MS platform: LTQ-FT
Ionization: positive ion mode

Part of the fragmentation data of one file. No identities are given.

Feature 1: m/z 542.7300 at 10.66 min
290.762 (129)
374.555 (64)
458.528 (999)

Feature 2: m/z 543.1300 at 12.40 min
363.080 (133)
381.109 (999)

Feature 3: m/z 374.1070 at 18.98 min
135.982 (34)
165.049 (109)
182.053 (999)

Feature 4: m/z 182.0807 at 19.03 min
135.949 (245)
164.981 (999)

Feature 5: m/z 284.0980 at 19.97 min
151.931 (999)

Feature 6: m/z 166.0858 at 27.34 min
119.956 (999)
148.917 (45)

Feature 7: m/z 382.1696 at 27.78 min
202.038 (42)
203.053 (45)
220.118 (767)
221.055 (999)
252.048 (45)
331.300 (121)
345.226 (169)
365.089 (58)

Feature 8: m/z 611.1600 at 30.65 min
287.158 (699)
449.174 (999)

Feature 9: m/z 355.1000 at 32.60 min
163.003 (999)
192.044 (57)
193.079 (97)
337.113 (59)

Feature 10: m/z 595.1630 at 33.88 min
287.049 (999)
449.183 (121)

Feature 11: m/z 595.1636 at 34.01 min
287.063 (831)
288.113 (999)
449.201 (49)
450.166 (188)

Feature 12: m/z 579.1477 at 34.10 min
229.216 (31)
247.044 (272)
259.132 (42)
271.190 (107)
275.134 (98)
283.053 (44)
287.174 (42)
289.085 (262)
291.130 (524)
301.006 (190)
303.141 (58)
409.213 (736)
411.188 (150)
427.060 (999)
435.140 (47)
439.146 (41)
453.178 (41)
560.964 (74)

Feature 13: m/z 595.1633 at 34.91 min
287.063 (999)
288.099 (936)
289.139 (976)
449.072 (59)
450.099 (120)
451.112 (248)

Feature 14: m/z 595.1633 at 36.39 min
287.053 (999)
449.095 (148)

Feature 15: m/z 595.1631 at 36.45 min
287.064 (999)
449.065 (147)

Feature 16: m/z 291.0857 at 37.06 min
122.928 (999)
138.917 (821)
146.909 (67)
150.984 (236)
164.978 (446)
273.029 (193)

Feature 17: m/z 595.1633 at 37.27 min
287.048 (999)
449.097 (153)

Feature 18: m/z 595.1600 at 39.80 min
287.063 (999)
449.071 (155)

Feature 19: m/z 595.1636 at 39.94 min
287.064 (833)
288.091 (999)
449.252 (76)
450.206 (209)

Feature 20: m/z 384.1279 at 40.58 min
186.988 (365)
204.963 (999)
366.443 (38)

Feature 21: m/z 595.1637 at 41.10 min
287.062 (853)
288.085 (999)
449.075 (56)
450.157 (200)

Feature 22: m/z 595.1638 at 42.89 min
287.051 (999)
449.180 (150)

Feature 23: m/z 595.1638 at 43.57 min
287.047 (999)
449.155 (153)

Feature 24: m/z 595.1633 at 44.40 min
287.064 (856)
288.153 (999)
449.004 (74)
450.100 (188)

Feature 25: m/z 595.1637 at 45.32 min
287.051 (999)
449.106 (155)

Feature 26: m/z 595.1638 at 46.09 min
287.064 (728)
288.147 (999)
449.114 (48)
450.158 (231)

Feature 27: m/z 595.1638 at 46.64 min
287.049 (999)
449.127 (141)

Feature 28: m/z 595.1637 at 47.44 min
287.053 (999)
449.076 (135)

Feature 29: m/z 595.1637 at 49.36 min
287.047 (999)
449.059 (146)

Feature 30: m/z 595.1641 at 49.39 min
287.062 (999)
449.210 (148)

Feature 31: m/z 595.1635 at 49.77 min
287.064 (799)
288.058 (999)
449.216 (83)
450.161 (233)

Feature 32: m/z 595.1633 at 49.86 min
287.057 (999)
449.106 (145)

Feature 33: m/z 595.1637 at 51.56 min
287.064 (873)
288.057 (999)
449.174 (53)
450.142 (210)

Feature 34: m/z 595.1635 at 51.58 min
287.048 (999)
449.083 (148)

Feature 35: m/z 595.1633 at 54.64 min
287.064 (999)
449.050 (137)

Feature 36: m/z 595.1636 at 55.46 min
287.060 (999)
449.064 (159)

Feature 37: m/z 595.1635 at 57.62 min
287.051 (999)
449.147 (153)

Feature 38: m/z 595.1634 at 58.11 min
287.051 (999)
449.113 (147)

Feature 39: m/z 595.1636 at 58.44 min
287.060 (999)
449.196 (136)

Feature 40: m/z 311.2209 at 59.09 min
162.975 (34)
235.054 (32)
249.085 (33)
257.194 (35)
275.113 (311)
293.210 (999)

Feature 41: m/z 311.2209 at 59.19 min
235.278 (62)
265.135 (37)
275.231 (336)
293.203 (999)

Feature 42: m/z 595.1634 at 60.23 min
287.053 (999)
449.187 (146)

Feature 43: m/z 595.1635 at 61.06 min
287.061 (999)
449.054 (148)

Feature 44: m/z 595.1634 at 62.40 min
287.059 (999)
449.103 (119)

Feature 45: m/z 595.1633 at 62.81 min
287.059 (999)
449.200 (177)

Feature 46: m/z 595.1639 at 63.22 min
287.053 (999)
449.132 (151)

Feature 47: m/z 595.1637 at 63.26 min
287.049 (999)
449.082 (153)

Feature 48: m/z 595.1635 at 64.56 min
287.053 (999)
449.160 (156)

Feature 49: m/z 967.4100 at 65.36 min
775.567 (142)
967.417 (999)

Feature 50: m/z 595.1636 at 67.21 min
287.059 (999)
449.100 (152)

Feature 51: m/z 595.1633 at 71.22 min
287.047 (999)
449.132 (133)
